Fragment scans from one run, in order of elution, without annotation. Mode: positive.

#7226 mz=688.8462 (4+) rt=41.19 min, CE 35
++++ (>50%): 871.617
+++ (15-50%): 766.326; 809.409; 833.062; 1943.401
++ (4-15%): 626.476; 653.937; 675.114; 722.717; 723.527; 767.058; 810.119; 833.770; 872.669; 1951.713; 1975.739; 1993.345; 1995.001
+ (<4%): 675.977; 1853.402; 1875.591; 1899.144

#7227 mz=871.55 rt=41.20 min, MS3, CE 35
++++ (>50%): 774.649; 809.956; 845.950
+++ (15-50%): 482.075; 589.203; 766.296; 767.204; 801.029; 803.324; 828.111
++ (4-15%): 417.086; 661.957; 665.384; 676.241; 716.559; 722.883; 742.941; 744.057; 804.663; 813.422; 833.780; 861.874

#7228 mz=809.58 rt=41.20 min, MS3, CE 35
++++ (>50%): 675.710; 723.119; 774.720
+++ (15-50%): 471.492; 593.580; 626.549; 656.451; 669.166; 716.719; 793.648; 797.259
++ (4-15%): 233.008; 375.397; 385.010; 563.979; 665.384; 723.964; 775.600; 786.411; 789.227; 792.955; 801.645

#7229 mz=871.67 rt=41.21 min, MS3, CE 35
++++ (>50%): 774.872; 810.106; 810.791; 845.399; 846.125
+++ (15-50%): 513.192; 587.955; 589.404; 621.005; 675.431; 718.399; 722.925; 766.319; 801.561; 811.520; 828.743; 833.169; 846.754
++ (4-15%): 379.542; 419.510; 546.768; 822.862

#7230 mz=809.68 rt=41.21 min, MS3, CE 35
++++ (>50%): 722.836; 774.816; 797.578
+++ (15-50%): 434.177; 532.325; 585.543; 710.277; 723.547; 730.671; 766.209; 775.565; 793.893
++ (4-15%): 314.116; 447.016; 476.306; 714.348; 716.857; 719.389; 786.715; 790.357; 800.567; 801.649

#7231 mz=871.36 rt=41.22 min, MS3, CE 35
++++ (>50%): 774.632; 845.692
+++ (15-50%): 500.251; 589.323; 644.657; 722.566; 736.285; 766.450; 809.913; 833.223
++ (4-15%): 360.140; 447.316; 456.036; 561.683; 572.247; 674.661; 691.328; 709.256; 759.052; 803.449; 810.614; 846.370

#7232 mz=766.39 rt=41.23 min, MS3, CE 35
++++ (>50%): 698.963
+++ (15-50%): 722.945; 749.245
++ (4-15%): 274.250; 331.057; 355.302; 421.136; 679.471; 692.288; 694.544; 700.579; 704.563; 707.660
+ (<4%): 385.384; 546.603

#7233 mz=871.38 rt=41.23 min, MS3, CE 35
++++ (>50%): 774.979; 803.420; 845.970
+++ (15-50%): 332.299; 472.773; 473.725; 589.135; 620.154; 717.533; 722.875; 809.030; 809.984; 810.803
++ (4-15%): 295.829; 315.983; 510.137; 603.422; 605.270; 720.310; 736.966; 822.667; 823.417

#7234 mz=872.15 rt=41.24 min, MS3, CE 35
++++ (>50%): 809.782
+++ (15-50%): 472.424; 589.406; 676.121; 766.720; 774.529; 775.194; 810.552; 833.141; 845.894; 846.679; 847.697; 852.244
++ (4-15%): 411.961; 429.414; 505.287; 571.406; 588.421; 674.266; 723.743; 772.560; 806.408

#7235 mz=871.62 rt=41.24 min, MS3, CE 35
++++ (>50%): 774.795; 810.217; 845.865
+++ (15-50%): 687.616; 723.334; 766.670; 775.758; 809.205; 828.824; 833.269
++ (4-15%): 316.262; 526.253; 589.316; 674.508; 675.682; 701.203; 736.160; 793.388; 794.631; 811.448; 827.569; 846.847

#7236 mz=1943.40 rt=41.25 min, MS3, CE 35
++++ (>50%): 1898.447; 1901.132; 1904.997
+++ (15-50%): 1784.475; 1840.283; 1854.710; 1859.983; 1869.596; 1874.284; 1876.271; 1925.259; 1936.743; 1940.978
++ (4-15%): 1682.482; 1828.409; 1836.630; 1853.096; 1855.435; 1883.524; 1893.284; 1927.583; 1932.380

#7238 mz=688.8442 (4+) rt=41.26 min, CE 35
++++ (>50%): 871.565
+++ (15-50%): 766.509; 809.460; 1920.457; 1943.056
++ (4-15%): 588.179; 626.394; 654.021; 675.441; 722.499; 819.378; 833.162; 1834.340; 1910.810; 1953.147; 1973.100; 1979.534; 1986.777; 1989.746; 1994.595; 1999.974
+ (<4%): 1835.672

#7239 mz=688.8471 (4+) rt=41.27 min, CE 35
++++ (>50%): 766.499; 809.517; 871.396
+++ (15-50%): 626.473; 653.980; 675.269; 722.559; 723.194; 810.234; 832.994; 872.019; 1956.368
++ (4-15%): 833.742; 865.774; 873.041; 1858.651; 1881.431; 1900.729; 1919.699; 1960.342; 1984.841; 1993.130

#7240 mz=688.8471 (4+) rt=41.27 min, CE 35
++++ (>50%): 871.371
+++ (15-50%): 675.245; 722.664; 766.219; 809.324; 833.127; 1933.255; 1959.112; 1980.022; 1980.927; 1983.658; 1990.530
++ (4-15%): 653.874; 819.468; 1881.760; 1888.893; 1945.207; 1949.387; 1954.037; 1985.564; 1989.569; 1996.566

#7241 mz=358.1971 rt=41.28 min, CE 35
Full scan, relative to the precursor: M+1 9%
++++ (>50%): 115.975; 242.966; 340.244
+++ (15-50%): 224.914; 229.085; 283.151
++ (4-15%): 313.108
+ (<4%): 251.170

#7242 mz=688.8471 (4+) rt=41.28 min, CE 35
++++ (>50%): 871.478; 872.296; 1980.858; 1999.332
+++ (15-50%): 722.695; 766.426; 809.354; 810.028; 833.187; 1969.889; 1983.856; 1986.198
++ (4-15%): 626.355; 653.989; 675.259; 723.582; 767.287; 1883.584; 1896.944; 1911.634; 1937.293; 1959.165

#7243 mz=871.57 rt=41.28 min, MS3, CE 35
++++ (>50%): 846.145
+++ (15-50%): 737.204; 774.488; 775.105; 833.473
++ (4-15%): 237.384; 385.023; 429.192; 542.469; 571.168; 572.488; 590.292; 620.293; 708.556; 765.036; 766.254; 766.995; 793.359; 809.955; 811.188; 822.951
+ (<4%): 804.920

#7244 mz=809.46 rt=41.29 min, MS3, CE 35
++++ (>50%): 626.571; 760.917; 768.030; 774.732; 775.791
+++ (15-50%): 269.077; 274.188; 356.658; 385.274; 532.207; 533.334; 589.716; 674.757; 675.525; 699.645; 718.523
++ (4-15%): 357.866; 405.007; 522.084; 589.032; 722.290

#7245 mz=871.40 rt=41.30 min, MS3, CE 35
++++ (>50%): 766.582; 774.633; 793.427; 810.034; 846.665
+++ (15-50%): 332.065; 473.892; 518.299; 589.198; 700.338; 757.350; 769.456; 803.712; 809.357; 829.581; 833.197; 846.002
++ (4-15%): 385.236; 620.939; 658.438; 723.586; 746.382

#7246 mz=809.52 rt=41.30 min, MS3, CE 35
++++ (>50%): 774.560
+++ (15-50%): 314.235; 387.138; 488.748; 591.559; 699.548; 700.521; 715.804; 754.241; 768.066; 791.516
++ (4-15%): 261.183; 305.297; 385.294; 745.573; 747.307; 789.269; 797.703
+ (<4%): 763.241

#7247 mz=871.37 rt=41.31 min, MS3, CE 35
++++ (>50%): 589.093; 675.501; 718.430; 760.488; 774.826; 809.102; 810.042; 845.642
+++ (15-50%): 394.288; 447.259; 626.425; 658.099; 719.211; 761.580; 766.926; 781.190; 801.705; 803.432; 810.730; 832.412; 852.588; 862.892

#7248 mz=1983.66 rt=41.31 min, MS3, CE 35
++++ (>50%): 1859.230; 1879.566; 1946.656; 1979.964
+++ (15-50%): 1844.774; 1895.661; 1904.310; 1923.947; 1941.531; 1953.065; 1956.685; 1958.869; 1974.449; 1978.585; 1980.795
++ (4-15%): 1876.241; 1882.720; 1911.036; 1926.779; 1947.504; 1949.395; 1983.632

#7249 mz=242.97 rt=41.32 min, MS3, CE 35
++++ (>50%): 225.424
+++ (15-50%): 80.463; 188.539

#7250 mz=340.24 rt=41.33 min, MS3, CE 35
++++ (>50%): 195.131; 197.021; 225.066; 310.180
++ (4-15%): 116.197; 167.077; 169.277; 243.056; 244.138; 312.152
+ (<4%): 276.963

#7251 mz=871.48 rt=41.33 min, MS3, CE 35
++++ (>50%): 774.737; 775.492
+++ (15-50%): 369.442; 545.494; 845.530
++ (4-15%): 367.260; 370.413; 428.684; 447.435; 500.285; 518.278; 587.133
+ (<4%): 325.958; 709.297

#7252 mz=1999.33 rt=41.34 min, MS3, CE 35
++++ (>50%): 1854.127; 1950.406; 1976.185
+++ (15-50%): 1882.306; 1909.671; 1920.282; 1939.036; 1946.833; 1952.267; 1959.925; 1973.018; 1977.838; 1980.754; 1981.479; 1982.684; 1994.104
++ (4-15%): 1870.854; 1925.045; 1944.481; 1969.106; 1985.858; 1989.743

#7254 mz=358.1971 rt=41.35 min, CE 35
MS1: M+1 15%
++++ (>50%): 115.978; 224.989; 243.009; 340.291
+++ (15-50%): 229.142
++ (4-15%): 283.080; 316.918

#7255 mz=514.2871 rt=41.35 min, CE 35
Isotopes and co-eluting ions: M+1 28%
++++ (>50%): 399.205
++ (4-15%): 371.205

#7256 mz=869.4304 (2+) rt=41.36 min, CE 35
++++ (>50%): 750.381; 817.176
+++ (15-50%): 701.340; 733.482; 759.441; 807.926; 1076.239
++ (4-15%): 709.941; 718.490; 728.055; 736.877; 777.540; 882.579; 987.500; 988.743; 1021.670; 1115.304; 1125.573; 1238.156; 1418.919; 1484.617; 1732.909

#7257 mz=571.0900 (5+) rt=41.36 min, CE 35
++++ (>50%): 653.023
+++ (15-50%): 1913.208
++ (4-15%): 542.213; 677.368; 1936.016; 1955.611; 1989.606; 1996.048; 1999.078
+ (<4%): 599.497; 766.965; 1903.601; 1965.762; 1980.546

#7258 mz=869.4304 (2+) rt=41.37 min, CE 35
++++ (>50%): 750.576; 817.084
+++ (15-50%): 627.367; 700.977; 741.506; 751.451; 759.802; 777.532; 788.132; 807.935; 844.592; 987.729; 990.699; 1080.903; 1143.225
++ (4-15%): 680.308; 687.266; 808.606; 826.124; 988.822; 1114.365; 1275.373

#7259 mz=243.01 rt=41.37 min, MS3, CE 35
++++ (>50%): 225.000

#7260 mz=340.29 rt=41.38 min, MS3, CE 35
++++ (>50%): 195.102; 224.958
+++ (15-50%): 310.113
++ (4-15%): 154.868; 197.152; 299.855
+ (<4%): 166.962

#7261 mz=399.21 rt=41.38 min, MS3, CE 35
++++ (>50%): 371.191
+++ (15-50%): 286.140
++ (4-15%): 229.106; 312.350; 354.280; 370.530

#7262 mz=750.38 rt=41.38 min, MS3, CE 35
++++ (>50%): 555.285; 701.025
+++ (15-50%): 552.219
++ (4-15%): 680.127

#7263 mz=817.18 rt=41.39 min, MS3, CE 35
++++ (>50%): 365.031; 741.549
+++ (15-50%): 435.871; 668.649; 701.627; 703.030
++ (4-15%): 634.091; 660.283; 697.368

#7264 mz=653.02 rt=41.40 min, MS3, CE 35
++++ (>50%): 619.896
+++ (15-50%): 212.811; 391.276; 521.277; 523.002; 555.532; 590.016; 599.587; 600.425; 644.468
++ (4-15%): 343.257; 358.889; 484.325; 502.579; 567.245; 578.484; 579.111; 583.475; 592.332; 601.747; 608.881; 625.676

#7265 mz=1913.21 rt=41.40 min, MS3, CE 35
++++ (>50%): 1816.936
+++ (15-50%): 1767.526; 1819.370; 1847.672; 1852.774; 1863.856; 1884.963; 1891.946
++ (4-15%): 1003.702; 1684.325; 1733.976; 1756.189; 1808.518; 1835.159; 1842.724; 1850.747; 1875.138; 1880.333; 1887.923; 1895.522; 1901.263; 1902.155

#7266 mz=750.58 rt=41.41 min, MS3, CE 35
++++ (>50%): 440.367; 608.640; 609.389; 650.173; 718.905; 728.837; 732.495; 737.445
+++ (15-50%): 312.157; 324.870; 567.282; 571.295; 618.686; 636.853; 668.654; 676.443; 713.093; 741.652

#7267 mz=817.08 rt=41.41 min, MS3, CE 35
++++ (>50%): 568.229; 751.218; 794.616
+++ (15-50%): 659.337; 750.458

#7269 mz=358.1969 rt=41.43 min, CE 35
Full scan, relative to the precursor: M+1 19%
++++ (>50%): 115.918; 242.905; 340.191
+++ (15-50%): 224.996; 229.251
++ (4-15%): 283.056; 331.307
+ (<4%): 267.114; 322.962

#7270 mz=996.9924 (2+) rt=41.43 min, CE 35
++++ (>50%): 930.669; 1961.862
+++ (15-50%): 878.419; 887.338; 896.158; 921.721; 939.497; 940.194; 979.310; 1517.959; 1892.388; 1914.237; 1934.459; 1967.985; 1969.923
++ (4-15%): 873.632; 1766.417; 1862.074; 1883.427; 1907.596; 1929.878; 1951.874

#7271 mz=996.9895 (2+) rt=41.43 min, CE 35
++++ (>50%): 930.539; 1897.288; 1926.615; 1930.919; 1943.304; 1976.974
+++ (15-50%): 887.104; 921.420; 939.593; 1517.525; 1870.011; 1934.590; 1935.983; 1936.824; 1951.388; 1965.696; 1986.595; 1993.147
++ (4-15%): 1566.768; 1802.765; 1822.467; 1916.240

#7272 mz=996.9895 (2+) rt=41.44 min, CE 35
++++ (>50%): 930.896; 939.806
+++ (15-50%): 887.257; 896.195; 921.818; 940.586; 1518.834; 1948.299; 1964.905; 1989.905; 1991.022
++ (4-15%): 846.843; 878.273; 881.322; 882.392; 931.680; 979.719; 1517.740; 1855.124; 1920.191; 1927.300; 1932.644

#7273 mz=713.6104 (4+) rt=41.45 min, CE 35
++++ (>50%): 870.151; 1955.192; 1972.320
+++ (15-50%): 652.997; 677.067; 1852.170; 1904.993; 1909.748; 1924.094; 1957.725; 1960.306; 1967.695; 1973.530; 1979.561; 1995.375
++ (4-15%): 870.908; 1919.617; 1938.768; 1969.478; 1974.506; 1983.628; 1988.319

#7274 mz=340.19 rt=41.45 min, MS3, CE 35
++++ (>50%): 195.037; 196.866; 310.372
+++ (15-50%): 224.971
++ (4-15%): 166.959; 312.640

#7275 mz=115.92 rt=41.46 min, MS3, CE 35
++++ (>50%): 70.004

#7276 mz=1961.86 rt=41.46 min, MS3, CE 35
++++ (>50%): 1909.445; 1946.569; 1957.776
+++ (15-50%): 1707.658; 1756.739; 1785.123; 1844.196; 1869.793; 1882.836; 1899.323; 1928.214; 1929.263; 1931.110; 1936.022; 1938.190; 1949.417; 1958.990; 1959.720
++ (4-15%): 1818.262; 1854.514; 1862.965; 1918.286

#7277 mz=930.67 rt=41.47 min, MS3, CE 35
++++ (>50%): 856.107; 912.515
+++ (15-50%): 454.429; 643.454; 779.774; 802.571; 842.649; 864.242; 872.346; 889.474; 895.739; 907.417
++ (4-15%): 419.232; 522.582; 621.488; 689.185; 734.302; 749.751; 792.138; 859.225; 915.365; 921.548

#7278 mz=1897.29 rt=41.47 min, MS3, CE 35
++++ (>50%): 1849.829; 1889.458
+++ (15-50%): 1876.885; 1880.880
++ (4-15%): 1713.094; 1721.309; 1734.358; 1757.324; 1792.499; 1794.722; 1795.607; 1805.950; 1809.629; 1818.988; 1830.990; 1834.351; 1861.036; 1878.373; 1884.777; 1887.622
+ (<4%): 1747.353; 1845.240

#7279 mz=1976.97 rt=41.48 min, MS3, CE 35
++++ (>50%): 1884.584; 1893.718; 1924.672; 1926.116; 1938.066; 1957.229; 1966.712
+++ (15-50%): 1840.944; 1859.641; 1871.412; 1928.744; 1937.021; 1939.332; 1946.034; 1968.228; 1971.766
++ (4-15%): 1827.610; 1896.847; 1902.990; 1927.442; 1939.940; 1952.920

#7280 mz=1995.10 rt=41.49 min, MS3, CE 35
++++ (>50%): 1889.007; 1904.070; 1906.118; 1922.722; 1948.492; 1957.560; 1975.468; 1977.252
+++ (15-50%): 1814.883; 1822.934; 1824.631; 1832.258; 1872.081; 1895.604; 1897.080; 1898.858; 1944.690; 1960.665; 1966.665; 1974.453; 1976.650; 1983.671

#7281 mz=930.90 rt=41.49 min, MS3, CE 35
++++ (>50%): 900.599; 904.060
+++ (15-50%): 454.602; 799.406; 823.430
++ (4-15%): 912.802

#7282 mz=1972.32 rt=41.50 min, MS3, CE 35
++++ (>50%): 1935.244; 1962.819
+++ (15-50%): 1880.265; 1901.154; 1954.602
++ (4-15%): 1710.419; 1759.134; 1842.313; 1856.576; 1871.966; 1891.205; 1897.898; 1917.227; 1919.304; 1943.851; 1950.742; 1959.127; 1960.869; 1966.750; 1970.276
+ (<4%): 1941.286; 1969.659

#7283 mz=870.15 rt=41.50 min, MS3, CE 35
++++ (>50%): 825.794
+++ (15-50%): 799.497; 831.647; 841.260
++ (4-15%): 297.577; 312.075; 391.413; 503.557; 523.336; 581.373; 639.443; 712.102; 784.468; 815.234; 816.870; 819.967; 826.550; 832.254; 833.172; 840.641; 842.363; 843.898

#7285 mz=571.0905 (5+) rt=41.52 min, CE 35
++++ (>50%): 653.002
+++ (15-50%): 1827.777; 1916.093; 1927.336; 1929.436; 1953.699; 1963.091; 1971.924; 1982.112; 1999.091
++ (4-15%): 522.511; 542.188; 1751.357; 1813.065; 1893.152; 1928.185; 1977.259; 1978.518; 1979.559; 1993.989; 1995.306; 1998.384

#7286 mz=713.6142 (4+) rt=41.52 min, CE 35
++++ (>50%): 870.343
+++ (15-50%): 677.082; 1935.518; 1969.615; 1985.826
++ (4-15%): 652.953; 677.712; 1877.201; 1888.852; 1920.153; 1929.113; 1943.176; 1952.056; 1960.077; 1968.860; 1970.302; 1975.928; 1991.779; 1993.723; 1994.667
+ (<4%): 599.564; 680.669

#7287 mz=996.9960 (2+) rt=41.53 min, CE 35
++++ (>50%): 930.576; 1985.060
+++ (15-50%): 921.699; 939.414; 940.244; 1876.239; 1905.047; 1906.127; 1920.483; 1922.323; 1923.666; 1938.382; 1945.214; 1962.677; 1968.497; 1973.547; 1978.222; 1980.433; 1987.061; 1988.240
++ (4-15%): 1917.075; 1972.172

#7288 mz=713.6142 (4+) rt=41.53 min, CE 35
++++ (>50%): 870.095; 870.775; 1995.831
+++ (15-50%): 677.299
++ (4-15%): 599.743; 652.786; 653.457; 825.866; 864.353; 1918.597; 1931.558; 1949.012; 1983.606; 1989.133; 1991.731
+ (<4%): 680.794; 799.438; 1986.756

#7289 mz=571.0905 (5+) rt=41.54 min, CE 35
++++ (>50%): 652.953; 1960.130
+++ (15-50%): 542.191; 1864.857; 1882.124; 1914.626; 1935.307; 1938.745; 1946.749; 1965.662; 1968.007; 1974.724; 1980.574; 1997.082
++ (4-15%): 522.461; 1834.026; 1905.901; 1982.219; 1984.320; 1985.317; 1988.060; 1988.854

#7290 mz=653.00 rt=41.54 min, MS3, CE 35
++++ (>50%): 599.548; 619.397; 639.795
+++ (15-50%): 213.190; 482.391; 523.148; 523.790; 568.564; 589.061; 590.036; 620.526
++ (4-15%): 222.063; 251.404; 284.216; 373.517; 385.379; 391.256; 454.390; 560.786; 577.423; 624.291

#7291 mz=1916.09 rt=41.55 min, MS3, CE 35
++++ (>50%): 1813.102; 1857.404; 1887.455; 1890.386; 1914.455
+++ (15-50%): 1686.978; 1728.627; 1736.604; 1844.112; 1862.588; 1878.567; 1889.727; 1894.070; 1911.640
++ (4-15%): 1656.488; 1725.869; 1773.613; 1790.224; 1800.062; 1866.918; 1886.092; 1888.444

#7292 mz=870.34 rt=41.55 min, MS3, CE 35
++++ (>50%): 799.441; 826.221
+++ (15-50%): 316.369; 370.543; 442.479; 712.535; 716.493; 725.688; 767.177; 793.689; 815.652; 826.954; 838.249; 841.244
++ (4-15%): 414.107; 523.467; 564.674; 673.461; 681.671; 787.614; 812.155; 821.165

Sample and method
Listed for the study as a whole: food metagenome, blank sample
Mass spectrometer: LTQ-FT (Thermo Fisher Scientific)
Sample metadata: organism: food metagenome; food: Pork sausage Vienna
Dataset: Untargeted metabolome analysis of foods using LC-MS (1)
Repository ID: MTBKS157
